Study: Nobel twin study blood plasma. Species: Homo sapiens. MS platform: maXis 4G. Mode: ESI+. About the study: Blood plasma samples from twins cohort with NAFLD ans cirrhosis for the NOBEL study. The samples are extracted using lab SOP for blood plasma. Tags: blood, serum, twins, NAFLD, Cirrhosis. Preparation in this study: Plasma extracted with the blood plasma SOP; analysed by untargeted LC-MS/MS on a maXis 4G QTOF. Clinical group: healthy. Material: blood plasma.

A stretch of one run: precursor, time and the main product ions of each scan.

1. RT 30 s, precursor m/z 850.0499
96.9212=12 134.9918=7 159.0296=12 164.9198=15 176.0646=9 178.0567=6
203.0544=11 210.0150=6 211.0491=8 254.9796=6 260.0751=7 280.0892=8
280.8333=7 297.9211=6 299.9002=6 299.9308=6 359.9565=7 375.9593=7
431.9440=9 431.9676=8 563.9680=11 621.8424=7 675.9945=7 750.9073=6
774.5963=7 808.0028=100 809.0079=15 850.0622=13

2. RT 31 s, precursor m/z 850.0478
104.1096=7 133.0416=6 156.9536=6 159.0336=8 160.0336=5 176.0630=11
177.0596=7 210.0523=13 222.8822=7 226.0536=7 247.0022=5 299.9281=7
337.9383=6 391.6589=8 412.9280=5 431.9557=6 453.9122=5 491.8856=6
532.9095=6 595.7525=6 608.3812=6 621.8226=5 642.6686=5 655.9651=9
688.6510=5 807.9998=100 808.9918=13 850.0497=17

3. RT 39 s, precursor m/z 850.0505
129.9437=4 155.9847=6 160.0206=4 164.9196=6 175.0362=4 176.0695=6
193.0322=5 203.0535=8 219.9516=5 245.9334=5 280.0646=6 289.9415=6
319.9417=5 444.6887=5 457.0154=5 481.9516=4 583.9716=5 629.9249=4
675.9857=11 676.9922=5 693.9980=5 695.9476=5 775.0737=4 807.9936=100
809.0065=23 809.0690=5 810.0063=8 850.0417=10

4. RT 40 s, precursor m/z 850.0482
96.0099=5 154.0455=5 176.0631=6 182.9714=5 203.0556=10 210.0486=6
227.9243=8 228.9084=9 231.0686=7 245.9370=13 253.9255=5 296.9324=5
299.9280=7 359.9445=9 399.8710=5 416.8936=5 430.9336=6 464.7639=5
597.9831=5 626.1359=6 641.8388=7 675.9790=15 807.7484=6 808.0027=100
809.0034=24 810.0042=6 810.1665=5 813.0764=5

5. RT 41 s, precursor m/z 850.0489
86.1001=4 152.0323=6 162.9664=4 203.0548=8 210.9160=7 228.9105=4
229.9225=4 246.9173=8 312.9236=5 317.9397=7 317.9857=5 330.8161=7
359.9446=7 361.9411=4 404.9429=5 410.9849=4 411.9712=6 524.7905=4
543.9643=5 544.1288=4 565.0348=4 600.6759=5 623.8185=6 655.9907=6
675.9705=11 693.9668=8 807.9989=100 809.0043=22

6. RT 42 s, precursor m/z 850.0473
156.0078=4 175.9935=10 191.0433=5 203.0530=9 215.9756=5 222.0140=4
225.9286=7 227.9279=9 235.1004=5 235.9792=7 238.9895=7 249.0591=6
254.9452=5 254.9757=5 308.9652=5 316.9180=5 318.9195=5 319.9327=11
335.0643=5 339.9402=8 543.9642=6 563.8018=4 591.4536=6 675.9664=8
789.9876=5 808.0057=100 809.0168=19 850.0529=24

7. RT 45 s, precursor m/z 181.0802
97.9690=36 103.9209=4 107.0842=17 108.9569=10 113.9636=32 115.9634=15
118.9422=12 123.0464=16 124.0514=23 124.1256=10 131.9745=12 136.0769=100
137.0307=4 138.0707=9 139.1419=16 139.9666=25 141.9574=63 144.9538=4
148.0456=8 148.9761=15 153.0268=16 157.9730=19 159.9707=92 163.9402=16
165.0578=20 166.0454=12 170.0132=10

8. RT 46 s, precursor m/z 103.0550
84.0847=8 84.9595=17 97.0293=8 103.0547=100

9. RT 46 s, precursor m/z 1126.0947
117.0618=4 118.0658=5 146.0581=15 170.0595=6 188.0720=100 189.0750=13
203.0538=33 203.1355=4 204.8666=4 205.0988=65 206.1047=7 210.0474=5
233.9181=5 291.0647=4 309.7662=4 383.1125=4 456.9293=5 493.9876=4
581.9258=4 784.2187=4 789.2567=4 839.3142=5 922.0090=43 923.0249=8
928.4388=4 943.9764=32 945.0215=6 1096.0073=4

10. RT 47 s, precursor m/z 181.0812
97.9665=55 106.9916=9 112.9577=7 113.9647=45 115.9834=8 117.0487=11
119.0443=8 119.9281=9 123.0442=23 123.0834=15 124.0510=10 125.0932=9
125.9577=9 128.0248=13 129.9839=9 130.9853=8 136.0771=27 137.9543=10
139.9628=10 141.9576=100 145.0147=14 147.0439=23 157.9745=31 159.9683=83
165.0548=11 176.0293=9 177.9832=24 181.0781=60

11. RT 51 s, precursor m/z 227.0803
75.0465=6 81.0320=12 84.9605=25 92.0070=16 97.0641=9 116.9496=14
120.0806=100 121.0855=38 124.0721=14 125.9824=13 126.9583=14 128.9512=12
135.0817=13 141.9545=9 145.9551=12 147.0262=10 159.9716=24 162.9409=11
163.9675=10 164.9823=11 166.0847=45 177.9793=12 179.9570=5 182.9725=5
184.9729=11 188.0020=7 197.0447=12 209.1556=10

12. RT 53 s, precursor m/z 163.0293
84.9609=100 98.9856=10 103.0409=16 103.0554=13 114.9570=10 118.0576=11
118.9805=9 120.0806=58 121.0880=9 131.0491=5 132.9531=6 136.9549=10
154.9645=8 160.9665=8 163.0305=17

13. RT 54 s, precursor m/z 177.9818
84.9575=56 90.9515=12 100.9324=16 106.9906=10 114.9612=12 114.9864=16
116.9602=15 118.9418=44 131.9925=21 136.9475=5 148.9793=13 160.0749=100
161.0805=19 161.1122=7 161.1672=13

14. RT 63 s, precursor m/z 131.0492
84.9619=32 86.0965=47 103.0565=100 115.0364=10 131.0488=15

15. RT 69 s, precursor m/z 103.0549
84.9606=29 103.0549=100

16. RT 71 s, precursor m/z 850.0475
166.0812=4 203.0542=4 208.9732=4 210.9177=4 245.9375=16 248.9180=5
298.9413=5 334.8758=4 368.9760=4 428.8587=4 451.9525=4 534.1064=4
540.9745=4 554.8797=5 556.9453=4 558.9017=4 559.3901=4 563.9761=6
618.8721=4 675.9791=11 693.9887=4 725.1445=4 774.0332=4 807.5913=4
807.9141=4 807.9984=100 809.0059=8 850.0467=16

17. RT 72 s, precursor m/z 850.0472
101.1280=5 175.9890=5 177.9832=5 188.0701=6 203.0532=6 216.9506=5
228.9109=5 257.9761=6 258.9604=6 319.9366=13 327.9480=5 335.9091=4
446.0358=4 481.0432=5 494.0255=4 552.9997=7 563.8705=4 612.9881=5
675.9887=11 696.0954=4 712.6290=5 746.3338=4 807.8420=5 807.9083=5
808.0033=100 808.1940=5 809.0060=21 850.0495=23

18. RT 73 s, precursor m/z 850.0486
164.9573=5 185.9489=5 195.1001=5 203.0588=7 204.0406=6 207.9241=5
227.9261=16 232.9220=7 236.9602=7 238.9574=5 246.9167=5 253.8604=4
267.0161=6 299.9250=7 341.9451=5 361.9056=6 448.4802=5 481.0109=7
505.2628=5 534.5070=6 565.9735=4 655.9884=6 675.9780=14 807.3971=5
808.0059=100 809.0087=19 810.0051=8 850.0508=31

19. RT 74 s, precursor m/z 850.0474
196.9678=3 203.0538=5 245.9413=4 247.9323=6 248.9219=4 255.9762=5
319.9376=6 370.9811=4 523.9506=3 543.9753=4 625.0352=3 655.9828=4
675.9710=5 730.4967=3 807.9263=3 807.9982=100 809.0143=14 809.9929=7
850.0460=19

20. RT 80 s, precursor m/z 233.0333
84.9601=100 98.9880=15 102.0567=14 116.9958=15 125.0029=20 125.9824=32
131.9756=15 133.9658=21 143.9989=28 145.0156=29 146.9990=18 148.9779=20
162.9731=44 163.0276=14 169.9892=18 173.0781=14 174.9880=16 179.0158=14
181.0382=43 184.8892=17 190.0015=20 190.9631=25 194.0386=14 206.9756=14
208.9735=38 209.9806=15 214.9260=20 223.0436=20

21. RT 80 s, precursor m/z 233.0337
84.9607=100 86.9539=14 118.9423=18 125.9879=23 129.0245=17 140.9893=11
141.9608=10 143.9968=20 145.0170=15 146.9587=13 146.9977=16 157.9950=14
161.0344=13 162.9726=18 163.0135=18 163.0325=16 180.9762=24 181.0365=20
187.0011=11 190.0022=14 190.9517=11 193.0011=12 197.0519=19 204.0511=16
205.0411=11 208.9796=21 210.8912=19 223.0497=17

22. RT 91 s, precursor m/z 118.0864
114.0453=7 118.0859=100

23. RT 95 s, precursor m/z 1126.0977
132.0799=7 143.9715=3 144.0807=5 146.0599=14 188.0708=82 203.0564=18
205.0979=100 206.0388=3 206.1023=10 207.1062=3 210.9578=4 217.0973=4
403.9669=3 605.9834=3 678.9808=3 789.9482=3 789.9929=4 791.9882=4
839.8503=3 922.0065=35 923.0244=5 924.0228=4 943.9722=6

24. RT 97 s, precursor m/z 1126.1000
118.0669=6 130.0649=3 146.0592=6 188.0709=100 189.0759=22 203.0527=12
204.0579=6 205.0985=85 206.1018=10 208.9736=3 248.9159=3 321.9238=3
432.0455=4 454.9079=3 546.9722=3 566.9758=3 613.5530=3 677.9721=5
707.8597=3 816.8676=3 854.8829=3 921.6260=6 922.0010=36 923.0131=6
933.7509=3 943.9927=13 1040.9353=4

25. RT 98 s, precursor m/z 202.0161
84.9594=34 90.9501=17 97.9703=21 98.9868=10 99.0406=11 101.0972=9
113.9626=29 117.0758=10 118.0639=33 118.9407=12 127.0727=10 131.0882=11
131.9727=14 132.0817=16 136.9535=35 141.9584=63 142.0811=12 143.0100=13
144.0818=9 145.0212=11 146.0588=20 146.9625=11 159.9698=100 160.9693=23
161.0081=12 162.9783=12 186.9907=10 188.0721=36

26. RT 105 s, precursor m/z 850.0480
175.9757=6 216.9493=6 225.9337=4 227.9223=9 229.8144=4 233.9789=4
235.9632=5 245.9392=11 246.9194=5 249.8989=5 328.9672=5 359.9445=6
389.9339=5 391.9776=5 451.9550=7 542.8007=5 563.9745=12 648.2734=5
656.9978=5 675.9882=5 682.3182=5 688.4923=5 688.9433=5 789.0229=7
808.0016=100 808.9548=8 809.0133=12 850.0597=26

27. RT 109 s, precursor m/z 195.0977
83.9281=17 97.0081=26 97.9618=21 101.0620=22 108.9823=27 109.0638=17
109.1028=29 120.0454=62 131.9832=16 132.9788=36 135.0452=100 135.1102=29
136.0748=22 137.0609=18 141.0016=33 152.9955=26 156.0032=18 173.0337=29
174.9866=25 175.9137=26 192.0162=25 195.1004=99

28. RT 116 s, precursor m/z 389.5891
87.0596=24 88.0370=55 96.0659=16 110.0714=100 111.0713=22 122.0695=35
130.0509=64 134.0743=16 147.0777=18 159.0951=20 183.1160=17 195.0865=20
201.1307=16 205.0699=20 205.0960=24 213.1227=16 228.1392=16 231.1210=18
326.1427=17 341.1539=18 349.8352=16 368.9795=18 371.1696=27 371.7646=18
373.9840=20 374.1773=16 374.3747=16 382.9779=33

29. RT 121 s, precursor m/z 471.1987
81.0461=8 85.0247=7 110.0705=22 130.0481=33 132.0438=7 136.0795=9
144.0790=8 146.0611=10 181.0618=11 188.0675=37 195.0891=7 205.0942=14
251.1307=11 263.0829=8 265.1221=16 266.1262=11 267.1448=8 285.1292=7
296.1467=20 324.1495=13 334.1442=9 388.0760=8 421.4627=7 422.0204=9
433.4406=8 465.7479=8 469.1981=8 471.1960=100

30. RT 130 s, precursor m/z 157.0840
90.9507=7 95.0856=8 110.0693=9 112.1121=6 115.9415=9 125.9404=4
130.0653=15 133.9663=10 141.0826=9 144.9795=11 157.0837=100

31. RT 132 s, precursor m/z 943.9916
148.9825=13 175.0424=18 200.0805=12 203.0500=13 211.0857=11 305.1122=20
321.9814=11 382.3892=14 403.9185=12 445.0786=12 454.0440=14 497.1941=18
526.8535=12 566.1947=11 571.3190=11 591.2090=14 622.0963=13 626.0252=15
638.8621=13 666.9634=23 700.8987=18 717.0264=20 767.0986=13 771.1927=12
816.2610=30 919.7644=14 927.4076=12 943.9953=100

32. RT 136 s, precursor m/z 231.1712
84.9607=29 86.0933=15 86.1049=12 99.9876=9 113.9619=11 116.0623=8
128.9506=12 132.0967=12 143.9995=22 148.0381=11 148.9496=11 157.9765=13
158.9293=10 163.0429=9 165.0049=10 174.0585=10 179.9762=13 181.0373=17
185.0967=16 185.1665=11 188.0683=13 189.0386=12 197.0324=14 199.1273=12
206.0355=16 207.0197=21 212.0813=11 231.1735=100

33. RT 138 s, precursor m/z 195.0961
110.0711=53 113.9600=12 116.0209=51 117.0322=48 119.0230=30 123.0582=32
124.0768=31 134.9396=49 135.0266=40 135.0449=100 138.0680=64 139.0771=31
141.1037=23 145.1250=31 150.0906=32 152.0635=47 154.0472=37 163.0660=33
181.0701=40 188.9819=20

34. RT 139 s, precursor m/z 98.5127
77.9984=26 86.0074=10 87.0050=100 96.0082=92

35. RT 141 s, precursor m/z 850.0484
140.9499=8 154.9988=10 227.9184=9 233.9791=10 239.9996=8 246.9233=11
249.0585=10 292.0852=9 297.9733=10 299.9307=11 310.0085=8 328.0749=9
337.9588=9 339.9465=10 390.8341=8 457.0388=9 587.0243=8 598.9120=9
624.5406=8 635.9730=8 670.3823=10 675.9821=19 676.2315=9 785.7378=10
789.9910=9 808.0007=100 808.9893=23 850.0377=22

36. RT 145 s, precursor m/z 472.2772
86.0953=11 110.0728=7 127.0842=26 129.1053=10 155.0821=72 173.0027=6
175.0358=8 185.0879=7 185.1658=9 188.0804=6 189.0874=9 195.0869=7
226.1596=23 250.9497=8 252.1851=7 254.1507=55 255.1591=9 320.2119=6
339.2422=17 344.9245=6 353.0883=6 358.1400=7 367.2306=10 397.2070=7
404.2162=6 470.2219=6 470.7685=6 472.2812=100

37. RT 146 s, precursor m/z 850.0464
158.0497=8 164.9587=8 195.0922=10 202.9991=9 211.9512=8 212.9148=9
236.9667=8 245.9332=8 245.9576=9 299.9265=9 356.9374=9 358.0607=11
360.9288=14 409.9523=8 440.4052=11 466.0120=9 467.8274=9 480.9685=9
609.7955=8 659.4099=9 662.3101=8 675.9936=12 706.2887=10 731.1160=8
808.0027=100 809.0058=25 843.4199=8 850.0338=37

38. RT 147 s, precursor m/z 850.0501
115.0355=9 127.0527=9 130.0481=9 153.1284=9 164.9577=9 166.0314=11
211.9451=8 218.9691=8 221.9452=8 246.1291=12 246.9281=9 247.9345=17
271.0089=10 305.1165=10 319.9257=14 320.9240=11 329.9777=10 496.9790=12
543.9669=10 563.9595=15 675.9735=14 681.9639=11 716.8137=9 780.3162=10
807.9976=100 808.1783=14 809.0141=22 850.0571=34

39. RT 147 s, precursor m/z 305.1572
122.0238=11 122.0740=7 138.0625=7 144.9641=8 147.9810=8 149.0932=12
163.0036=6 176.0182=11 176.0630=9 181.0251=10 183.0608=6 184.0774=6
185.1204=7 188.1151=10 189.0699=10 206.0504=6 208.9353=7 214.9476=9
219.0656=6 231.0983=7 233.1371=9 234.9786=7 261.0423=7 263.0572=9
264.0012=7 284.1416=11 303.2349=7 305.1606=100

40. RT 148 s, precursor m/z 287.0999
84.0817=21 85.0642=13 86.9531=11 95.0640=20 103.0760=16 123.0534=20
124.1226=16 129.1076=34 132.0970=14 139.0755=20 140.1445=12 147.9852=9
151.0475=18 157.0958=19 185.1027=12 193.1373=13 195.0858=13 199.0248=30
214.0946=13 218.9942=19 249.0411=12 252.9720=12 265.0562=10 268.0067=12
270.0541=9 273.0600=15 274.1710=12 287.1028=100

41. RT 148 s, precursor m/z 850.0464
157.0064=8 164.9207=11 190.0710=8 193.1121=8 207.9244=13 231.9208=9
237.9681=9 243.9430=8 245.9373=19 248.9216=14 253.9208=8 257.9304=8
297.9352=9 342.1750=11 418.9594=11 429.9517=8 456.9523=11 460.0157=9
622.4819=10 641.9836=9 675.9875=36 678.9338=9 695.0060=8 722.0822=9
748.7925=8 808.0027=100 808.9951=27 847.9533=9

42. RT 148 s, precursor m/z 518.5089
87.1022=63 129.0226=55 130.0518=68 137.9404=56 147.0763=82 166.1094=48
171.0238=51 214.9367=48 230.1203=57 267.0418=62 280.0216=54 285.0218=60
349.2266=60 368.2463=56 393.0881=50 415.0557=58 425.0429=65 439.2169=56
447.9640=57 449.9601=55 459.2358=65 469.5307=55 470.2504=55 473.7684=75
489.2708=71 507.5043=100 508.5193=49 516.7587=93

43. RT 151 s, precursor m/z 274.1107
83.0198=3 84.9575=5 115.0366=4 122.0574=4 123.0686=35 135.1024=7
136.0781=11 140.0741=4 150.0653=4 150.0909=14 152.9408=4 159.0946=5
171.0967=4 179.1094=3 180.1046=14 183.0354=4 187.9254=4 195.1282=21
197.0633=4 197.1319=4 202.0560=10 205.0777=12 210.1189=4 216.0709=4
219.1760=5 233.0619=3 253.0465=5 274.1103=100

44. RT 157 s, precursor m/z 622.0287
129.1037=3 212.9199=3 216.1343=4 231.1160=3 238.9730=3 245.9376=3
259.1160=3 269.9364=6 274.9304=4 331.9569=5 341.1569=5 349.6754=11
350.1748=3 391.9684=3 392.2233=8 392.7350=3 406.2189=3 406.7138=6
413.9764=4 477.9908=3 540.0078=12 558.0222=5 559.0222=3 601.2952=3
612.6235=3 613.4786=3 619.9605=3 622.0266=100

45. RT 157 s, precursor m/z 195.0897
98.9768=8 107.0507=23 126.9586=8 135.0462=17 135.0769=8 138.0657=29
145.0687=7 150.0779=10 153.0451=10 154.9711=9 170.9651=5 178.0740=7
187.0690=3 193.0685=3 195.0892=100

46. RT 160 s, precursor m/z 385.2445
110.0843=19 120.0822=27 120.9550=22 129.1012=53 130.1140=26 134.0860=15
143.0041=16 155.0806=33 165.9975=14 166.9757=21 170.1357=15 205.0458=14
211.0817=15 215.0028=22 216.0225=14 223.0496=22 226.1581=28 231.1715=20
254.1483=44 280.9720=16 283.9729=15 320.9907=15 328.0621=17 331.2086=17
339.0402=18 352.9244=17 359.1079=18 385.2469=100

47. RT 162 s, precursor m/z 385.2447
86.0934=13 101.0223=14 127.0859=14 155.0143=14 155.0807=100 157.0685=11
159.0903=15 164.0130=12 181.0231=12 197.0720=12 215.1427=57 226.1592=22
232.1821=13 241.0163=14 254.1494=26 254.2271=18 272.1691=16 282.0123=16
282.0761=13 284.9692=14 288.1963=12 302.0084=12 323.0410=16 326.0143=12
343.0067=18 361.2234=12 367.2439=20 385.2431=90

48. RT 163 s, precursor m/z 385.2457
84.0786=8 86.0955=9 89.0619=17 117.0949=8 127.0858=15 128.0914=8
143.0839=8 147.1140=7 155.0851=17 155.9722=9 171.0446=8 184.0211=9
197.1413=11 198.0035=12 215.1381=35 217.0370=9 220.0118=7 226.1584=10
227.1583=10 231.1538=8 254.1498=22 255.9996=8 281.0008=15 295.1788=14
337.1173=9 371.2259=12 373.2793=8 385.2491=100

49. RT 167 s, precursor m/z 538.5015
110.0658=14 129.1004=17 129.9835=14 161.0580=16 197.0387=16 198.0847=16
241.1061=17 270.1955=15 308.9218=21 316.9948=20 339.6771=16 346.0722=17
361.0793=15 389.1520=16 435.0419=15 440.7030=17 446.7481=22 450.1769=17
458.4191=22 467.2650=20 495.9024=18 507.4979=100 508.5122=18 518.7301=16
531.2859=26 532.2464=24 535.7876=17 536.9628=16

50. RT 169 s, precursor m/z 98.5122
77.9815=11 81.9597=14 87.0041=37 96.0095=100 97.0027=14

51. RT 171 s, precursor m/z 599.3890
81.0342=11 135.0092=10 166.0453=12 186.0793=13 196.0620=13 197.0419=24
204.0901=21 226.1602=13 242.1485=14 251.9284=12 253.1449=10 260.0378=11
274.0962=87 292.1048=14 299.1762=16 308.8144=10 318.9895=10 321.1353=10
385.2720=15 419.0426=11 506.0213=14 520.9135=11 561.5593=16 575.9297=15
575.9838=14 579.2520=11 597.7894=17 599.3959=100
